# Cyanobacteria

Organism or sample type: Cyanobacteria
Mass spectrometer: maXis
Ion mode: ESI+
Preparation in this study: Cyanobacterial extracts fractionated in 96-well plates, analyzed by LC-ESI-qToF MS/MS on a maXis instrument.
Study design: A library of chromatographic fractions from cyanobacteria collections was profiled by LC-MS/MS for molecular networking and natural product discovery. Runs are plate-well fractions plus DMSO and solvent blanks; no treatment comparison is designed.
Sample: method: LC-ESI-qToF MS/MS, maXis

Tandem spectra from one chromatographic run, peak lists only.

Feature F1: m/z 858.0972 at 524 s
55.002:5 93.070:4 145.021:5 149.055:5 179.072:5 229.045:6 247.098:5 301.212:100 302.215:21 303.208:5 321.163:5 329.184:5 347.135:4 413.199:5 466.525:5 518.759:5 854.564:7 855.506:6

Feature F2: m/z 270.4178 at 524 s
109.065:21 109.100:36 117.066:19 120.093:21 125.093:20 127.076:24 137.134:19 141.085:17 147.112:21 148.121:24 150.137:17 151.104:20 155.112:19 156.092:20 189.165:100 190.172:33 202.898:18 217.154:16

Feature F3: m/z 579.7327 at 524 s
301.211:100 302.214:21 303.217:4 321.281:2 576.344:2 577.352:4 577.409:2

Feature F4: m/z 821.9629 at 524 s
161.055:14 179.068:85 180.068:21 189.088:33 192.115:22 218.125:14 261.107:18 263.123:27 279.120:100 280.123:16 289.135:13 345.169:26 379.174:38 446.214:13 480.230:13 580.263:13 818.546:14 819.555:62

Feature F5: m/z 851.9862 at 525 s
161.059:13 163.072:14 189.086:24 209.080:13 237.103:11 261.104:12 273.108:11 289.137:17 295.195:36 296.192:17 301.210:100 309.131:18 313.203:23 331.214:24 551.434:26 552.432:27 791.526:11 849.529:42

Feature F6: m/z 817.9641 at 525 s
161.058:20 179.066:100 189.088:68 193.082:26 215.104:26 219.093:27 243.103:20 245.113:36 279.120:98 280.124:29 291.117:39 333.172:20 345.165:20 361.164:25 379.173:37 787.533:25 788.522:27 815.517:36

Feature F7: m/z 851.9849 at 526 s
149.057:17 161.060:20 231.098:17 245.114:18 261.108:17 263.126:18 275.126:17 295.192:29 301.210:60 309.138:20 313.206:17 315.159:29 463.225:18 509.237:21 551.429:46 552.439:18 579.428:18 849.528:100

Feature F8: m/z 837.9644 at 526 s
161.059:30 189.086:54 195.056:31 235.093:31 243.096:26 273.141:22 275.122:21 289.143:30 295.114:31 301.209:30 359.187:23 435.200:31 579.425:30 580.426:22 673.481:21 803.532:21 834.541:32 835.544:100

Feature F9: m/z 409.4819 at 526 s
114.977:55 147.117:32 164.100:32 189.121:32 220.172:30 221.173:100 250.177:84 266.169:64 285.136:44 297.232:32 310.149:32 316.247:32 329.172:31 339.186:32 364.198:42 367.219:59 371.038:32 372.157:36

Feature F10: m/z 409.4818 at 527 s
115.077:23 123.065:25 150.085:38 173.130:25 192.132:52 206.152:32 207.105:22 220.163:34 221.175:57 222.180:34 236.166:50 248.159:22 250.177:100 251.180:35 301.214:35 327.130:23 367.226:23 387.215:28

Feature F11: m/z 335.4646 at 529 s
56.922:45 129.984:47 145.102:46 153.126:44 159.019:47 163.111:43 165.120:40 235.161:43 252.206:41 275.197:40 277.216:100 278.112:49 294.307:63 295.191:39 297.232:40 332.227:40 333.161:68 333.332:69

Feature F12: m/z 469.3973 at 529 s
123.111:16 127.039:19 151.153:14 164.088:14 225.228:13 249.131:17 293.209:13 320.236:15 321.230:12 337.265:15 359.286:14 385.286:16 397.229:13 427.841:13 430.826:12 439.278:16 466.535:100 467.535:89
